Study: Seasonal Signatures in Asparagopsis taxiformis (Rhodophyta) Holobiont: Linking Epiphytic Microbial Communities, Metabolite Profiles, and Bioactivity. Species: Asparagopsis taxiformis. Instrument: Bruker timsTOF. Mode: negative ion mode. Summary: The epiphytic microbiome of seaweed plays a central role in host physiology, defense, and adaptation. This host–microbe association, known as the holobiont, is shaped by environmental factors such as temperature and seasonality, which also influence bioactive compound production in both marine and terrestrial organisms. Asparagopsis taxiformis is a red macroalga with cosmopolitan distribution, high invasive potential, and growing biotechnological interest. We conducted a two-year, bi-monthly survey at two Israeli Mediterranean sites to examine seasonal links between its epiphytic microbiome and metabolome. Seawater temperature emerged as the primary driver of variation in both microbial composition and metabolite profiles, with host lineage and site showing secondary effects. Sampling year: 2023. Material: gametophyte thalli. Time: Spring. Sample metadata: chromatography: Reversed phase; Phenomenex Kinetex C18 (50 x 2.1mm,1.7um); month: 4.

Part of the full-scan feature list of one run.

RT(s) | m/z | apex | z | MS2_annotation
32 | 243.0631 | 8.1e3 | - |
32 | 346.7429 | 7.7e3 | - |
32 | 330.7223 | 7.3e3 | - |
32 | 190.8987 | 7.0e3 | - |
32 | 334.7182 | 6.9e3 | - |
32 | 192.8963 | 6.5e3 | - |
32 | 298.9421 | 6.0e3 | - |
32 | 381.0099 | 5.7e3 | - |
32 | 103.0041 | 4.5e3 | - |
32 | 242.8338 | 4.2e3 | - |
32 | 201.0048 | 4.1e3 | - |
32 | 140.9197 | 4.1e3 | - |
32 | 356.8448 | 3.8e3 | - |
32 | 175.0257 | 3.7e3 | - |
32 | 181.0101 | 3.1e3 | - |
33 | 236.9088 | 2.9e4 | - |
33 | 238.9068 | 2.8e4 | - |
33 | 299.0071 | 1.7e4 | - |
33 | 258.8123 | 1.5e4 | - |
33 | 346.9283 | 1.4e4 | - |
33 | 216.8018 | 7.6e3 | - |
33 | 261.7864 | 7.4e3 | - |
33 | 260.8099 | 7.3e3 | - |
33 | 283.0296 | 6.5e3 | - |
33 | 222.9292 | 5.7e3 | - |
33 | 220.9310 | 5.6e3 | - |
33 | 374.8229 | 5.3e3 | - |
33 | 239.8834 | 5.1e3 | - |
33 | 241.8812 | 5.0e3 | - |
33 | 218.7993 | 4.8e3 | - |
33 | 142.9177 | 4.7e3 | - |
33 | 372.8241 | 4.6e3 | - |
33 | 300.9399 | 4.4e3 | - |
33 | 318.9122 | 4.3e3 | - |
33 | 320.9103 | 4.1e3 | - |
33 | 222.8928 | 3.7e3 | - |
35 | 359.0157 | 1.1e4 | 1 |
35 | 194.8978 | 9.3e3 | - |
35 | 196.8959 | 8.8e3 | - |
35 | 219.9781 | 6.4e3 | - |
35 | 256.9965 | 6.4e3 | - |
35 | 338.9996 | 4.6e3 | - |
35 | 224.8909 | 3.2e3 | - |
37 | 217.0037 | 3.6e5 | 1 |
37 | 201.0260 | 7.5e4 | 1 |
37 | 174.9929 | 6.2e4 | 1 |
37 | 202.9880 | 3.2e4 | 1 |
37 | 374.9931 | 2.2e4 | 1 |
37 | 173.0137 | 1.4e4 | - |
37 | 132.9822 | 8.8e3 | - |
37 | 332.9828 | 8.8e3 | - |
37 | 220.9966 | 7.9e3 | - |
37 | 159.0154 | 7.5e3 | - |
37 | 342.6757 | 6.8e3 | - |
37 | 360.9777 | 4.3e3 | - |
37 | 240.9653 | 3.7e3 | - |
37 | 344.6742 | 3.6e3 | - |
37 | 340.6781 | 3.5e3 | - |
37 | 322.9684 | 3.3e3 | - |
39 | 160.9772 | 6.7e3 | - |
39 | 187.0103 | 6.3e3 | - |
39 | 198.8406 | 5.0e3 | - |
39 | 157.0362 | 4.7e3 | - |
39 | 317.0052 | 4.3e3 | - |
40 | 202.8364 | 4.7e3 | - |
41 | 388.6640 | 6.0e3 | - |
43 | 390.6624 | 6.4e3 | - |
45 | 168.9469 | 5.1e3 | - |
48 | 170.9439 | 4.3e3 | - |
49 | 214.8942 | 3.5e3 | - |
50 | 438.6505 | 1.2e4 | - |
50 | 440.6460 | 5.0e3 | - |
52 | 436.6501 | 1.2e4 | - |
115 | 563.5550 | 4.2e3 | - |
116 | 531.6305 | 3.2e3 | - |
120 | 188.9059 | 1.3e4 | - |
131 | 444.6443 | 5.2e3 | - |
148 | 226.8309 | 7.8e3 | - |
155 | 380.7150 | 1.4e5 | - |
155 | 312.8239 | 1.4e4 | - |
161 | 244.9324 | 3.3e3 | - |
200 | 141.0172 | 5.0e3 | - |
201 | 156.9435 | 3.1e3 | - |
231 | 394.8520 | 5.0e3 | - |
233 | 288.8879 | 4.9e3 | - |
245 | 222.9155 | 7.5e3 | - |
251 | 328.8803 | 5.3e3 | - |
257 | 420.1883 | 3.2e3 | - |
272 | 334.8971 | 5.4e3 | - |
272 | 510.5877 | 3.9e3 | - |
272 | 508.5900 | 3.7e3 | - |
278 | 400.8688 | 3.6e3 | - |
289 | 242.1768 | 5.4e3 | - |
292 | 136.0406 | 3.1e3 | - |
299 | 430.8290 | 7.8e3 | - |
302 | 458.6741 | 5.8e3 | - |
302 | 190.8990 | 3.9e3 | - |
302 | 456.6756 | 3.8e3 | - |
302 | 460.6722 | 3.5e3 | - |
302 | 192.8970 | 3.4e3 | - |
306 | 460.6353 | 4.6e3 | - |
309 | 504.6623 | 4.1e3 | - |
309 | 506.6600 | 3.6e3 | - |
309 | 238.8858 | 3.4e3 | - |
311 | 209.0857 | 2.7e4 | 1 |
312 | 329.2338 | 3.1e3 | - |
313 | 221.0675 | 4.1e3 | - |
319 | 239.0782 | 2.0e4 | 1 |
319 | 219.0703 | 1.1e4 | - |
325 | 440.1824 | 5.3e3 | - |
326 | 418.2006 | 6.4e4 | 1 |
328 | 157.1238 | 7.8e3 | - |
329 | 293.1766 | 1.1e5 | 1 | C17H25O4-
329 | 236.1061 | 3.9e4 | 1 |
329 | 221.1554 | 2.2e4 | 1 |
329 | 315.1587 | 5.6e3 | - |
329 | 220.1473 | 5.4e3 | - |
329 | 355.1509 | 3.3e3 | - |
334 | 498.6865 | 6.7e3 | - |
335 | 500.6853 | 1.1e4 | - |
335 | 502.6826 | 6.2e3 | - |
337 | 221.0858 | 3.5e4 | 1 |
346 | 528.6800 | 8.7e3 | - |
346 | 526.6820 | 5.8e3 | - |
347 | 530.6773 | 5.7e3 | - |
347 | 488.8745 | 3.4e3 | - |
348 | 223.1013 | 4.7e3 | - |
355 | 578.5958 | 8.3e3 | - |
355 | 580.5937 | 7.4e3 | - |
355 | 576.5971 | 3.8e3 | - |
355 | 582.5918 | 3.6e3 | - |
356 | 228.9325 | 8.2e3 | - |
358 | 188.9397 | 1.6e4 | - |
358 | 235.1014 | 4.5e3 | - |
359 | 116.9287 | 1.1e4 | - |
359 | 294.9046 | 5.7e3 | - |
359 | 182.8254 | 3.6e3 | - |
363 | 122.9678 | 6.9e3 | - |
364 | 206.9504 | 6.2e3 | - |
364 | 171.1394 | 6.0e3 | - |
367 | 237.1173 | 1.0e4 | - |
369 | 545.7352 | 3.6e3 | - |
369 | 543.7366 | 3.5e3 | - |
369 | 312.9151 | 3.1e3 | - |
375 | 206.1554 | 6.1e3 | - |
375 | 313.1580 | 5.3e3 | - |
377 | 235.1220 | 2.2e4 | 1 |
377 | 221.1553 | 1.3e4 | 1 |
377 | 292.1928 | 6.4e3 | - |
377 | 352.2141 | 3.1e3 | - |
379 | 712.5150 | 8.4e3 | - |
379 | 710.5169 | 7.1e3 | - |
379 | 714.5134 | 6.9e3 | - |
379 | 708.5184 | 3.6e3 | - |
380 | 259.1922 | 3.5e3 | - |
384 | 315.2550 | 7.5e3 | - |
384 | 742.5261 | 3.7e3 | - |
388 | 655.3023 | 3.5e3 | - |
389 | 579.6551 | 1.2e4 | - |
389 | 581.6527 | 8.7e3 | - |
389 | 577.6575 | 7.7e3 | - |
389 | 583.6515 | 3.0e3 | - |
391 | 669.3175 | 1.2e4 | 1 |
391 | 277.1849 | 7.2e3 | - |
393 | 662.6168 | 6.2e3 | - |
393 | 664.6150 | 5.9e3 | - |
393 | 660.6189 | 3.0e3 | - |
394 | 666.6124 | 3.2e3 | - |
395 | 271.2285 | 3.5e3 | - |
397 | 527.2549 | 3.6e3 | - |
399 | 445.1875 | 5.9e4 | 1 |
399 | 297.1538 | 3.0e4 | 1 |
399 | 265.1090 | 1.3e4 | 1 |
399 | 145.0511 | 7.9e3 | - |
399 | 425.1589 | 6.7e3 | - |
399 | 771.3399 | 6.3e3 | - |
399 | 431.1720 | 4.1e3 | - |
399 | 385.1668 | 3.5e3 | - |
400 | 265.1486 | 6.5e4 | 1 |
402 | 716.4655 | 4.0e3 | - |
402 | 714.4668 | 3.3e3 | - |
404 | 291.2007 | 6.7e3 | - |
407 | 267.1974 | 3.3e3 | - |
408 | 767.4086 | 7.0e3 | 1 |
408 | 269.1334 | 4.1e3 | - |
410 | 701.3435 | 4.1e3 | - |
412 | 594.9647 | 4.7e3 | - |
413 | 351.1618 | 5.8e3 | - |
413 | 270.1410 | 3.3e3 | - |
414 | 311.1692 | 7.6e4 | 1 |
414 | 457.1262 | 3.7e3 | - |
416 | 279.1643 | 5.1e3 | - |
417 | 309.1746 | 2.4e4 | 1 |
417 | 481.2580 | 7.0e3 | 1 |
419 | 699.3280 | 4.6e3 | 1 |
420 | 555.2856 | 7.7e4 | 1 |
420 | 577.2670 | 8.3e3 | 1 |
420 | 305.2161 | 5.3e3 | - |
420 | 599.2496 | 5.1e3 | - |
422 | 337.9842 | 6.7e3 | - |
422 | 338.9828 | 6.5e3 | - |
422 | 336.9857 | 3.1e3 | - |
423 | 199.1708 | 1.3e4 | 1 |
423 | 705.2941 | 1.2e4 | 1 |
423 | 565.0349 | 6.0e3 | - |
423 | 344.8288 | 4.2e3 | - |
423 | 563.0382 | 3.9e3 | - |
423 | 567.0320 | 3.7e3 | - |
424 | 353.2013 | 1.5e4 | - |
424 | 483.2734 | 5.8e3 | - |
424 | 725.3436 | 5.0e3 | - |
424 | 277.1490 | 3.5e3 | - |
426 | 719.3099 | 6.4e3 | - |
427 | 297.2443 | 7.6e3 | 1 |
427 | 271.2285 | 5.7e3 | - |
427 | 591.3402 | 5.1e3 | - |
427 | 683.3341 | 5.0e3 | - |
428 | 325.1850 | 8.4e4 | 1 |
428 | 709.3490 | 1.1e4 | 1 |
428 | 470.7255 | 4.4e3 | - |
429 | 397.2271 | 9.0e3 | - |
429 | 287.2236 | 6.6e3 | - |
429 | 697.3494 | 3.3e3 | - |
432 | 293.1797 | 2.7e4 | 1 |
432 | 605.3554 | 1.7e4 | - |
433 | 441.2538 | 4.1e3 | - |
433 | 421.2277 | 4.0e3 | - |
437 | 653.3222 | 1.8e4 | 1 |
442 | 299.2598 | 3.4e3 | - |
443 | 339.2010 | 5.7e4 | 1 |
443 | 653.3773 | 1.5e4 | 1 |
443 | 713.3980 | 1.0e4 | 1 |
443 | 679.3387 | 4.3e3 | - |
443 | 675.3590 | 3.6e3 | - |
443 | 379.1930 | 3.4e3 | - |
444 | 683.3326 | 5.7e3 | - |
444 | 759.3413 | 3.0e3 | - |
446 | 243.1972 | 1.2e4 | 1 |
446 | 653.3037 | 5.8e3 | - |
446 | 225.1867 | 5.7e3 | - |
449 | 337.2064 | 1.5e4 | - |
449 | 595.0461 | 7.1e3 | - |
449 | 699.3649 | 6.7e3 | - |
449 | 597.0429 | 5.0e3 | - |
449 | 593.0493 | 4.3e3 | - |
449 | 785.3744 | 3.0e3 | - |
450 | 537.3086 | 4.1e3 | 1 |
450 | 597.3293 | 3.1e3 | - |
451 | 705.3542 | 1.3e4 | 1 |
452 | 213.1866 | 4.3e3 | - |
453 | 719.3700 | 9.9e3 | 1 |
453 | 354.3022 | 4.5e3 | - |
456 | 381.2329 | 9.2e3 | - |
457 | 473.2837 | 1.7e4 | 1 |
457 | 569.6233 | 9.6e3 | - |
460 | 369.3016 | 2.3e4 | 1 |
460 | 297.2443 | 5.3e3 | - |
460 | 703.2386 | 3.4e3 | - |
460 | 705.2366 | 3.2e3 | - |
461 | 425.2588 | 5.5e3 | - |
462 | 380.3179 | 4.2e3 | - |
463 | 321.2110 | 5.1e3 | - |
464 | 469.2848 | 3.4e3 | - |
465 | 368.3176 | 8.1e3 | - |
466 | 623.4172 | 6.9e3 | 1 |
467 | 299.2023 | 4.3e4 | 1 |
468 | 289.0100 | 3.5e3 | - |
468 | 435.2076 | 3.4e3 | - |
469 | 299.2599 | 2.0e4 | 1 |
473 | 233.1553 | 1.3e4 | 1 |
474 | 239.2022 | 1.1e4 | - |
474 | 394.3331 | 8.2e3 | - |
476 | 327.2914 | 5.2e3 | - |
476 | 617.3554 | 4.6e3 | - |
476 | 419.2811 | 4.2e3 | - |
479 | 255.2334 | 4.9e4 | 1 |
479 | 447.2761 | 1.8e4 | 1 |
480 | 491.3235 | 7.3e4 | 1 |
480 | 551.3449 | 6.8e4 | 1 |
480 | 537.3291 | 1.7e4 | 1 |
480 | 513.3054 | 1.0e4 | - |
480 | 301.2182 | 8.1e3 | - |
480 | 527.3006 | 7.2e3 | - |
480 | 579.0508 | 7.0e3 | - |
480 | 581.0475 | 4.3e3 | - |
482 | 227.2022 | 1.3e5 | 1 |
482 | 661.4178 | 5.3e3 | - |
484 | 623.3214 | 1.2e4 | 1 |
486 | 443.3018 | 5.9e3 | - |
488 | 250.1455 | 3.5e3 | - |
489 | 449.2229 | 2.2e4 | 2 |
489 | 863.4653 | 4.7e3 | - |
489 | 637.3371 | 4.1e3 | - |
491 | 327.2912 | 5.2e3 | - |
491 | 382.3329 | 3.7e3 | - |
491 | 517.3397 | 3.3e3 | - |
492 | 666.0603 | 5.3e3 | 1 |
494 | 645.3858 | 4.0e3 | - |
494 | 481.3004 | 3.7e3 | - |
495 | 271.2286 | 2.7e4 | 1 |
495 | 675.4333 | 5.2e3 | - |
498 | 205.1602 | 1.7e5 | 1 |
498 | 449.3316 | 6.6e3 | - |
498 | 471.3489 | 5.2e3 | - |
500 | 456.2306 | 1.0e4 | 2 |
501 | 253.2179 | 2.0e5 | 1 |
501 | 583.5133 | 3.4e3 | - |
504 | 396.3491 | 8.8e3 | - |
505 | 475.3472 | 5.3e3 | - |
506 | 341.2708 | 4.4e3 | - |
507 | 281.2494 | 1.4e4 | 1 |
507 | 303.2339 | 7.0e3 | - |
509 | 463.2900 | 9.5e3 | 1 |
511 | 241.2179 | 1.3e5 | 1 |
511 | 477.3055 | 9.1e3 | - |
511 | 414.9071 | 5.3e3 | - |
511 | 689.4497 | 4.1e3 | - |
511 | 571.5141 | 3.6e3 | - |
513 | 353.3067 | 2.7e4 | 1 |
513 | 635.3667 | 3.3e3 | - |
515 | 279.2337 | 4.1e4 | 1 |
515 | 649.3815 | 7.8e3 | 1 |
515 | 589.3598 | 3.8e3 | - |
516 | 397.3329 | 1.0e4 | 1 |
517 | 433.3332 | 5.9e3 | - |
517 | 393.3017 | 5.8e3 | - |
519 | 301.2183 | 1.6e4 | 1 |
519 | 484.3066 | 1.2e4 | 1 |
521 | 477.3051 | 2.1e4 | 1 |
521 | 306.2002 | 1.1e4 | - |
521 | 477.3630 | 9.1e3 | - |
522 | 465.3053 | 6.2e4 | 1 |
522 | 675.3970 | 3.0e3 | - |
525 | 683.4385 | 3.8e3 | - |
525 | 853.4794 | 3.2e3 | - |
526 | 305.1982 | 4.7e4 | - |
526 | 549.3840 | 9.3e3 | 1 |
526 | 679.3912 | 4.7e3 | - |
526 | 351.2037 | 4.2e3 | - |
526 | 669.4591 | 3.9e3 | - |
526 | 307.1964 | 3.9e3 | - |
527 | 352.3229 | 1.4e4 | 1 |
527 | 412.3437 | 1.2e4 | 1 |
527 | 534.3030 | 7.3e3 | - |
527 | 467.3199 | 4.8e3 | - |
527 | 398.3285 | 3.8e3 | - |
527 | 709.4209 | 3.2e3 | - |
528 | 267.2335 | 3.5e4 | 1 |
528 | 351.2911 | 9.1e3 | 1 |
530 | 479.3207 | 2.1e4 | 1 |
530 | 341.2706 | 3.3e3 | - |
531 | 428.3391 | 3.5e3 | - |
531 | 350.3075 | 3.3e3 | - |
533 | 701.4134 | 2.4e4 | 1 |
533 | 687.3978 | 1.0e4 | 1 |
533 | 641.3919 | 9.1e3 | 1 |
533 | 447.3490 | 8.6e3 | - |
535 | 491.3217 | 1.1e4 | 1 |
535 | 937.4197 | 1.0e4 | 1 |
535 | 935.4204 | 9.4e3 | 1 |
535 | 695.4234 | 8.0e3 | - |
535 | 697.4079 | 3.4e3 | - |
536 | 563.3999 | 1.1e4 | - |
536 | 715.4282 | 7.4e3 | - |
536 | 786.4560 | 7.2e3 | - |
536 | 681.4082 | 3.4e3 | - |
536 | 711.4242 | 3.3e3 | - |
538 | 549.3845 | 3.2e4 | 1 |
538 | 590.4475 | 1.1e4 | 1 |
538 | 345.0730 | 3.9e3 | - |
539 | 255.2336 | 1.7e6 | 1 |
539 | 329.2889 | 5.9e4 | 1 |
539 | 585.5295 | 4.5e4 | 1 |
539 | 743.4595 | 1.1e4 | - |
539 | 729.6266 | 5.9e3 | - |
539 | 561.4387 | 5.2e3 | - |
539 | 663.5059 | 3.8e3 | - |
541 | 493.3366 | 2.3e4 | - |
541 | 855.4944 | 9.6e3 | 1 |
542 | 425.3643 | 3.2e3 | - |
544 | 355.3226 | 1.1e5 | 1 |
545 | 284.2604 | 9.1e3 | 1 |
545 | 811.4683 | 7.7e3 | 1 |
545 | 588.4309 | 5.3e3 | - |
545 | 672.2943 | 5.2e3 | 1 |
547 | 690.2846 | 2.8e4 | 1 |
547 | 467.2875 | 2.0e4 | - |
547 | 658.2785 | 9.1e3 | 1 |
547 | 651.4484 | 8.8e3 | 1 |
547 | 477.3591 | 6.1e3 | - |
547 | 637.4330 | 4.3e3 | - |
549 | 563.3995 | 4.0e4 | 1 |
549 | 303.2337 | 3.1e4 | 1 |
549 | 604.4623 | 1.3e4 | 1 |
549 | 983.4065 | 1.0e4 | 1 |
551 | 604.4263 | 1.4e4 | 1 |
551 | 676.2710 | 8.6e3 | 1 |
551 | 331.0573 | 7.1e3 | - |
551 | 787.4681 | 6.1e3 | - |
552 | 281.2492 | 4.6e5 | 1 |
